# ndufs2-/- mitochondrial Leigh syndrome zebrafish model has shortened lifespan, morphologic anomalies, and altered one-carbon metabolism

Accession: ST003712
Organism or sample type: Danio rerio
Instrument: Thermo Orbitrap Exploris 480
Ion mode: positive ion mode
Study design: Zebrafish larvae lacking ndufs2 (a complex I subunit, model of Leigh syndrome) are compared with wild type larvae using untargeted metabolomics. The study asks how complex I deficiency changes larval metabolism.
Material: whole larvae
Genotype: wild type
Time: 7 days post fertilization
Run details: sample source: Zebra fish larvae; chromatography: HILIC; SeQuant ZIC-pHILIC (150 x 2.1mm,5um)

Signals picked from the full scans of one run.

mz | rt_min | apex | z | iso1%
358.271 | 1.53 | 4.2e5 | - | -
304.300 | 1.53 | 4.1e5 | - | -
482.334 | 1.55 | 7.2e5 | - | -
578.301 | 1.55 | 2.6e5 | - | -
643.415 | 1.55 | 2.5e5 | - | -
282.280 | 1.57 | 1.3e6 | - | -
506.325 | 1.57 | 1.2e6 | - | -
478.330 | 1.57 | 1.1e6 | - | -
496.356 | 1.57 | 9.0e5 | - | -
510.392 | 1.57 | 7.6e5 | - | -
310.311 | 1.57 | 7.4e5 | - | -
475.340 | 1.57 | 7.3e5 | - | -
491.314 | 1.57 | 5.6e5 | - | -
979.580 | 1.57 | 4.9e5 | - | -
965.649 | 1.57 | 4.9e5 | - | -
194.164 | 1.57 | 4.8e5 | - | -
1008.615 | 1.57 | 4.8e5 | - | -
979.665 | 1.57 | 4.3e5 | - | -
453.358 | 1.57 | 4.1e5 | - | -
496.377 | 1.57 | 3.6e5 | - | -
291.232 | 1.57 | 3.2e5 | - | -
998.638 | 1.57 | 2.8e5 | - | -
113.116 | 1.57 | 2.8e5 | - | -
454.267 | 1.57 | 2.6e5 | - | -
412.255 | 1.57 | 2.5e5 | - | -
436.283 | 1.60 | 1.4e6 | - | -
585.362 | 1.60 | 1.3e6 | 1 | 34
919.616 | 1.60 | 1.2e6 | - | -
987.605 | 1.60 | 1.2e6 | - | -
970.607 | 1.60 | 9.0e5 | 1 | 61
985.666 | 1.60 | 8.3e5 | 1 | 57
528.300 | 1.60 | 7.9e5 | - | -
104.071 | 1.60 | 7.9e5 | - | -
934.676 | 1.60 | 7.3e5 | 1 | 92
502.294 | 1.60 | 7.2e5 | - | -
462.299 | 1.60 | 6.5e5 | - | -
339.290 | 1.60 | 6.2e5 | - | -
401.346 | 1.60 | 5.5e5 | - | -
950.630 | 1.60 | 5.2e5 | - | -
566.310 | 1.60 | 5.1e5 | - | -
1002.693 | 1.60 | 5.0e5 | - | -
472.392 | 1.60 | 4.9e5 | - | -
1058.602 | 1.60 | 4.9e5 | 1 | 76
436.351 | 1.60 | 4.8e5 | - | -
159.117 | 1.60 | 4.1e5 | - | -
937.618 | 1.60 | 4.0e5 | - | -
571.271 | 1.60 | 3.9e5 | - | -
460.281 | 1.60 | 3.8e5 | - | -
1012.618 | 1.60 | 3.3e5 | - | -
555.297 | 1.60 | 3.1e5 | - | -
305.248 | 1.60 | 3.0e5 | - | -
134.081 | 1.62 | 9.5e5 | - | -
588.366 | 1.62 | 7.6e5 | 1 | 43
356.280 | 1.62 | 5.6e5 | - | -
512.372 | 1.62 | 5.4e5 | - | -
906.645 | 1.62 | 5.3e5 | - | -
567.351 | 1.62 | 5.1e5 | - | -
143.082 | 1.62 | 3.6e5 | - | -
496.365 | 1.62 | 3.6e5 | - | -
1057.684 | 1.62 | 3.4e5 | - | -
219.134 | 1.62 | 2.9e5 | - | -
240.233 | 1.64 | 9.1e5 | - | -
192.163 | 1.64 | 3.3e5 | - | -
499.348 | 1.67 | 1.3e6 | - | -
562.351 | 1.67 | 8.2e5 | - | -
415.292 | 1.67 | 5.8e5 | - | -
454.282 | 1.67 | 4.9e5 | - | -
382.319 | 1.67 | 2.8e5 | - | -
303.228 | 1.67 | 2.3e5 | - | -
317.190 | 1.69 | 1.4e6 | - | -
314.233 | 1.69 | 1.2e6 | - | -
500.278 | 1.69 | 1.2e6 | 1 | 31
468.346 | 1.69 | 1.1e6 | 1 | 27
330.239 | 1.69 | 8.9e5 | - | -
90.055 | 1.69 | 8.9e5 | - | -
199.181 | 1.69 | 8.5e5 | - | -
316.249 | 1.69 | 5.6e5 | - | -
185.165 | 1.69 | 5.1e5 | - | -
453.318 | 1.69 | 5.0e5 | - | -
463.260 | 1.69 | 4.7e5 | - | -
424.283 | 1.69 | 3.7e5 | - | -
560.336 | 1.69 | 3.4e5 | - | -
466.294 | 1.69 | 3.3e5 | - | -
328.249 | 1.69 | 3.1e5 | - | -
213.160 | 1.69 | 2.9e5 | - | -
516.333 | 1.69 | 2.9e5 | - | -
374.291 | 1.69 | 2.8e5 | - | -
312.218 | 1.72 | 1.2e6 | - | -
275.197 | 1.72 | 1.1e6 | - | -
431.287 | 1.72 | 1.0e6 | - | -
288.217 | 1.72 | 9.8e5 | - | -
300.218 | 1.72 | 9.2e5 | - | -
472.277 | 1.72 | 9.0e5 | - | -
907.580 | 1.72 | 9.0e5 | 1 | 44
190.144 | 1.72 | 8.2e5 | - | -
366.203 | 1.72 | 8.1e5 | - | -
336.192 | 1.72 | 7.1e5 | - | -
130.086 | 1.72 | 6.7e5 | - | -
552.294 | 1.72 | 5.8e5 | - | -
492.250 | 1.72 | 5.3e5 | - | -
452.278 | 1.72 | 4.9e5 | - | -
891.585 | 1.72 | 4.7e5 | 1 | 87
440.278 | 1.72 | 4.6e5 | - | -
229.155 | 1.72 | 4.5e5 | - | -
440.242 | 1.72 | 4.4e5 | - | -
120.066 | 1.72 | 4.2e5 | - | -
327.228 | 1.72 | 4.1e5 | - | -
457.267 | 1.72 | 3.9e5 | - | -
302.233 | 1.72 | 3.6e5 | - | -
516.340 | 1.72 | 3.0e5 | - | -
472.314 | 1.72 | 2.9e5 | - | -
450.299 | 1.72 | 2.6e5 | - | -
583.256 | 1.72 | 2.5e5 | - | -
745.595 | 1.72 | 2.3e5 | - | -
1058.623 | 1.74 | 1.4e6 | 1 | 53
497.294 | 1.74 | 1.2e6 | - | -
572.299 | 1.74 | 9.4e5 | 1 | 36
385.274 | 1.74 | 8.9e5 | 1 | 23
1007.633 | 1.74 | 8.9e5 | 1 | 67
979.602 | 1.74 | 8.6e5 | 1 | 36
381.316 | 1.74 | 7.9e5 | - | -
512.299 | 1.74 | 7.0e5 | - | -
566.337 | 1.74 | 6.7e5 | - | -
440.306 | 1.74 | 5.7e5 | - | -
480.278 | 1.74 | 5.3e5 | - | -
327.290 | 1.74 | 5.3e5 | - | -
415.321 | 1.74 | 4.7e5 | - | -
530.326 | 1.74 | 3.9e5 | - | -
393.241 | 1.74 | 3.9e5 | - | -
1051.602 | 1.74 | 3.5e5 | - | -
397.311 | 1.74 | 3.0e5 | - | -
508.304 | 1.76 | 1.2e6 | 1 | 30
880.514 | 1.76 | 1.1e6 | 1 | 50
421.272 | 1.76 | 9.4e5 | 1 | 24
524.299 | 1.76 | 6.3e5 | - | -
540.331 | 1.76 | 5.8e5 | - | -
354.301 | 1.76 | 4.3e5 | - | -
462.268 | 1.76 | 3.9e5 | - | -
583.325 | 1.76 | 2.5e5 | - | -
810.530 | 1.76 | 2.3e5 | - | -
790.561 | 1.76 | 1.9e5 | - | -
651.536 | 1.79 | 4.0e5 | 1 | 50
808.514 | 1.79 | 3.6e5 | 1 | 46
515.320 | 1.79 | 2.5e5 | - | -
554.346 | 1.81 | 1.2e6 | 1 | 32
155.011 | 1.81 | 2.5e5 | - | -
812.545 | 1.81 | 2.5e5 | - | -
301.213 | 1.81 | 2.1e5 | - | -
482.289 | 1.84 | 1.1e6 | - | -
480.279 | 1.84 | 5.5e5 | 1 | 30
838.563 | 1.84 | 2.8e5 | - | -
874.597 | 1.84 | 1.9e5 | - | -
695.359 | 1.86 | 2.5e5 | - | -
226.192 | 1.86 | 2.5e5 | - | -
812.608 | 1.86 | 1.9e5 | - | -
864.624 | 1.88 | 1.3e6 | 1 | 50
89.619 | 1.88 | 9.2e5 | - | -
892.656 | 1.88 | 3.6e5 | 1 | 48
625.520 | 1.88 | 2.9e5 | - | -
901.616 | 1.88 | 2.9e5 | - | -
796.587 | 1.88 | 2.7e5 | 1 | 50
519.326 | 1.88 | 2.7e5 | - | -
805.558 | 1.88 | 2.7e5 | - | -
178.123 | 1.88 | 2.6e5 | - | -
555.397 | 1.88 | 2.5e5 | - | -
818.571 | 1.88 | 2.4e5 | 1 | 59
760.608 | 1.88 | 2.4e5 | - | -
848.618 | 1.88 | 2.2e5 | - | -
860.618 | 1.88 | 2.1e5 | - | -
234.151 | 1.88 | 2.0e5 | - | -
839.612 | 1.88 | 1.9e5 | - | -
790.608 | 1.88 | 1.7e5 | - | -
863.637 | 1.88 | 1.7e5 | - | -
806.546 | 1.88 | 1.6e5 | - | -
855.632 | 1.88 | 1.5e5 | - | -
558.383 | 1.88 | 1.4e5 | - | -
872.582 | 1.88 | 1.2e5 | - | -
858.602 | 1.88 | 1.2e5 | - | -
260.186 | 1.91 | 5.7e5 | - | -
627.536 | 1.91 | 3.4e5 | 1 | 61
637.306 | 1.91 | 2.6e5 | - | -
778.539 | 1.91 | 2.5e5 | 1 | 65
816.624 | 1.91 | 2.3e5 | 1 | 55
582.425 | 1.91 | 2.2e5 | - | -
795.575 | 1.91 | 2.1e5 | - | -
890.641 | 1.91 | 2.1e5 | - | -
730.539 | 1.91 | 1.7e5 | - | -
719.543 | 1.91 | 1.6e5 | - | -
779.579 | 1.91 | 1.5e5 | - | -
552.331 | 1.91 | 1.4e5 | - | -
858.527 | 1.91 | 1.3e5 | - | -
826.597 | 1.91 | 1.1e5 | - | -
856.586 | 1.93 | 2.6e5 | - | -
792.624 | 1.93 | 1.8e5 | - | -
592.266 | 1.93 | 1.6e5 | - | -
840.624 | 1.96 | 2.4e5 | - | -
268.133 | 1.98 | 1.3e5 | - | -
838.608 | 2.00 | 2.6e5 | - | -
820.646 | 2.03 | 2.3e5 | - | -
765.564 | 2.03 | 1.7e5 | - | -
866.641 | 2.03 | 1.6e5 | - | -
846.671 | 2.03 | 1.5e5 | - | -
876.614 | 2.03 | 1.2e5 | - | -
440.306 | 2.05 | 1.7e5 | - | -
548.276 | 2.05 | 1.7e5 | - | -
476.344 | 2.05 | 1.6e5 | - | -
846.295 | 2.05 | 9.2e4 | - | -
468.337 | 2.05 | 9.1e4 | - | -
505.310 | 2.08 | 3.8e5 | - | -
163.133 | 2.08 | 1.1e5 | - | -
476.255 | 2.10 | 1.7e5 | - | -
904.593 | 2.10 | 1.3e5 | - | -
490.291 | 2.10 | 9.8e4 | - | -
518.323 | 2.12 | 8.8e5 | - | -
476.276 | 2.12 | 7.2e5 | - | -
837.528 | 2.12 | 1.5e5 | - | -
214.253 | 2.12 | 1.4e5 | - | -
488.312 | 2.12 | 1.1e5 | - | -
84.081 | 2.12 | 1.1e5 | - | -
504.307 | 2.15 | 1.4e6 | - | -
84.510 | 2.15 | 8.8e5 | - | -
806.555 | 2.15 | 2.1e5 | - | -
104.992 | 2.15 | 1.3e5 | - | -
786.566 | 2.15 | 8.6e4 | - | -
244.191 | 2.17 | 9.8e4 | - | -
762.544 | 2.19 | 1.7e5 | - | -
482.406 | 2.19 | 1.2e5 | - | -
200.184 | 2.19 | 1.0e5 | - | -
212.176 | 2.22 | 3.0e5 | - | -
383.332 | 2.22 | 7.9e4 | - | -
760.608 | 2.24 | 1.6e5 | - | -
310.202 | 2.24 | 9.6e4 | - | -
148.097 | 2.27 | 3.9e5 | - | -
562.328 | 2.27 | 2.7e5 | - | -
565.274 | 2.27 | 1.2e5 | - | -
129.102 | 2.27 | 1.2e5 | - | -
127.123 | 2.27 | 1.1e5 | - | -
442.257 | 2.27 | 1.1e5 | - | -
723.516 | 2.27 | 9.4e4 | - | -
179.064 | 2.29 | 1.9e5 | - | -
161.092 | 2.31 | 1.9e5 | - | -
477.279 | 2.31 | 1.8e5 | - | -
1005.690 | 2.31 | 1.5e5 | - | -
84.510 | 2.34 | 1.3e6 | - | -
534.297 | 2.34 | 7.9e5 | 1 | 29
750.535 | 2.34 | 1.3e5 | - | -
746.535 | 2.34 | 1.2e5 | - | -
950.631 | 2.34 | 1.2e5 | - | -
153.139 | 2.34 | 1.1e5 | - | -
86.729 | 2.34 | 1.1e5 | - | -
549.339 | 2.34 | 1.1e5 | - | -
937.617 | 2.34 | 9.6e4 | - | -
456.301 | 2.36 | 3.4e5 | - | -
478.330 | 2.36 | 1.7e5 | - | -
217.105 | 2.36 | 1.4e5 | - | -
167.093 | 2.36 | 1.0e5 | - | -
520.281 | 2.39 | 1.1e6 | - | -
740.524 | 2.39 | 2.7e5 | - | -
751.548 | 2.39 | 2.4e5 | - | -
722.513 | 2.39 | 2.4e5 | - | -
766.530 | 2.39 | 1.9e5 | - | -
738.508 | 2.39 | 1.9e5 | - | -
795.611 | 2.39 | 1.8e5 | - | -
623.504 | 2.39 | 1.7e5 | - | -
493.253 | 2.39 | 1.3e5 | - | -
965.650 | 2.39 | 1.2e5 | - | -
826.597 | 2.39 | 1.2e5 | - | -
685.203 | 2.39 | 1.1e5 | - | -
711.516 | 2.39 | 1.1e5 | - | -
481.349 | 2.39 | 1.0e5 | - | -
563.331 | 2.39 | 9.6e4 | - | -
725.532 | 2.39 | 9.4e4 | - | -
344.255 | 2.41 | 1.2e5 | - | -
128.071 | 2.41 | 1.2e5 | - | -
1007.612 | 2.41 | 1.1e5 | - | -
170.093 | 2.43 | 1.5e5 | - | -
267.186 | 2.43 | 1.4e5 | - | -
774.544 | 2.43 | 9.3e4 | - | -
760.562 | 2.46 | 2.5e5 | - | -
790.540 | 2.46 | 2.2e5 | - | -
819.611 | 2.46 | 1.6e5 | - | -
790.634 | 2.46 | 1.5e5 | - | -
188.092 | 2.46 | 1.3e5 | - | -
704.560 | 2.46 | 1.2e5 | - | -
147.077 | 2.48 | 2.0e5 | - | -
478.330 | 2.48 | 1.3e5 | - | -
797.590 | 2.48 | 1.2e5 | - | -
813.621 | 2.48 | 1.0e5 | - | -
165.114 | 2.50 | 5.9e5 | - | -
547.358 | 2.50 | 7.6e4 | - | -
245.186 | 2.55 | 3.8e5 | - | -
821.626 | 2.55 | 1.5e5 | - | -
714.564 | 2.55 | 1.3e5 | - | -
757.558 | 2.55 | 1.3e5 | - | -
741.527 | 2.55 | 1.3e5 | - | -
837.610 | 2.55 | 1.3e5 | - | -
101.071 | 2.55 | 1.2e5 | - | -
791.543 | 2.55 | 1.1e5 | - | -
690.544 | 2.55 | 9.7e4 | - | -
158.081 | 2.58 | 3.6e5 | - | -
496.329 | 2.58 | 2.1e5 | - | -
113.071 | 2.58 | 1.1e5 | - | -
776.618 | 2.58 | 1.0e5 | - | -
857.589 | 2.58 | 9.9e4 | - | -
760.609 | 2.60 | 2.3e5 | - | -
382.246 | 2.60 | 1.5e5 | - | -
270.149 | 2.60 | 9.4e4 | - | -
521.284 | 2.62 | 2.7e5 | - | -
211.137 | 2.62 | 2.5e5 | - | -
207.124 | 2.62 | 1.5e5 | - | -
168.077 | 2.62 | 1.3e5 | - | -
393.241 | 2.62 | 1.3e5 | - | -
753.564 | 2.62 | 1.1e5 | - | -
965.649 | 2.62 | 1.0e5 | - | -
454.304 | 2.62 | 9.8e4 | - | -
168.066 | 2.65 | 9.0e5 | - | -
210.080 | 2.65 | 5.7e5 | - | -
176.092 | 2.65 | 4.6e5 | - | -
150.055 | 2.65 | 4.2e5 | - | -
204.135 | 2.65 | 2.2e5 | - | -
162.113 | 2.65 | 1.0e5 | - | -
146.081 | 2.67 | 7.6e5 | - | -
166.108 | 2.67 | 2.1e5 | - | -
776.608 | 2.67 | 1.3e5 | - | -
806.595 | 2.67 | 1.0e5 | - | -
88.112 | 2.72 | 3.1e5 | - | -
131.082 | 2.72 | 2.4e5 | - | -
119.126 | 2.74 | 1.4e5 | - | -
880.576 | 2.74 | 1.1e5 | - | -
238.142 | 2.77 | 2.5e5 | - | -
302.306 | 2.77 | 1.5e5 | - | -
153.139 | 2.77 | 1.5e5 | - | -
162.059 | 2.77 | 1.3e5 | - | -
334.180 | 2.77 | 1.3e5 | - | -
811.670 | 2.77 | 1.2e5 | - | -
874.598 | 2.77 | 1.1e5 | - | -
438.380 | 2.77 | 8.7e4 | - | -
725.558 | 2.77 | 8.4e4 | - | -
208.118 | 2.79 | 3.7e5 | - | -
822.603 | 2.79 | 3.5e5 | - | -
263.143 | 2.79 | 3.1e5 | - | -
83.060 | 2.79 | 2.5e5 | - | -
724.529 | 2.79 | 2.4e5 | - | -
88.051 | 2.79 | 2.2e5 | - | -
482.337 | 2.79 | 2.0e5 | - | -
693.413 | 2.79 | 1.9e5 | - | -
123.085 | 2.79 | 1.8e5 | - | -
336.192 | 2.79 | 1.4e5 | - | -
707.429 | 2.79 | 1.3e5 | - | -
837.528 | 2.79 | 9.5e4 | - | -
232.118 | 2.79 | 9.4e4 | - | -
873.561 | 2.79 | 9.4e4 | - | -
592.265 | 2.84 | 1.2e5 | - | -
541.334 | 2.84 | 1.1e5 | - | -
113.071 | 2.84 | 1.0e5 | - | -
198.160 | 2.86 | 1.2e6 | - | -
102.128 | 2.86 | 2.1e5 | - | -
125.071 | 2.86 | 2.1e5 | - | -
228.196 | 2.86 | 1.8e5 | - | -
544.341 | 2.86 | 1.5e5 | - | -
548.276 | 2.86 | 9.3e4 | - | -
99.055 | 2.89 | 2.0e5 | - | -
143.082 | 2.89 | 1.5e5 | - | -
708.546 | 2.89 | 8.0e4 | - | -
760.565 | 2.91 | 2.9e5 | - | -
608.466 | 2.91 | 9.6e4 | - | -
456.301 | 2.93 | 2.1e5 | - | -
482.406 | 2.93 | 1.1e5 | - | -
1005.690 | 2.93 | 1.0e5 | - | -
826.597 | 2.93 | 9.1e4 | - | -
166.098 | 2.96 | 2.6e5 | - | -
100.087 | 2.96 | 2.2e5 | - | -
135.085 | 2.96 | 1.6e5 | - | -
369.337 | 2.96 | 1.0e5 | - | -
139.123 | 2.98 | 2.3e5 | - | -
100.076 | 2.98 | 1.4e5 | - | -
303.211 | 2.98 | 1.2e5 | - | -
776.608 | 2.98 | 9.3e4 | - | -
194.118 | 3.01 | 1.5e5 | - | -
302.208 | 3.06 | 6.3e5 | - | -
136.112 | 3.06 | 2.4e5 | - | -
332.332 | 3.06 | 2.1e5 | - | -
190.108 | 3.06 | 1.3e5 | - | -
482.315 | 3.06 | 1.2e5 | - | -
270.149 | 3.06 | 1.2e5 | - | -
214.253 | 3.06 | 1.1e5 | - | -
87.055 | 3.06 | 8.8e4 | - | -
764.598 | 3.06 | 8.6e4 | - | -
104.107 | 3.08 | 2.9e5 | - | -
128.071 | 3.08 | 1.7e5 | - | -
199.164 | 3.08 | 1.6e5 | - | -
172.117 | 3.08 | 1.6e5 | - | -
142.086 | 3.08 | 1.5e5 | - | -
583.325 | 3.08 | 1.2e5 | - | -
706.595 | 3.08 | 1.2e5 | - | -
149.024 | 3.10 | 9.1e4 | - | -
193.002 | 3.10 | 8.2e4 | - | -
760.563 | 3.13 | 2.1e5 | - | -
441.318 | 3.13 | 1.3e5 | - | -
275.278 | 3.13 | 1.2e5 | - | -
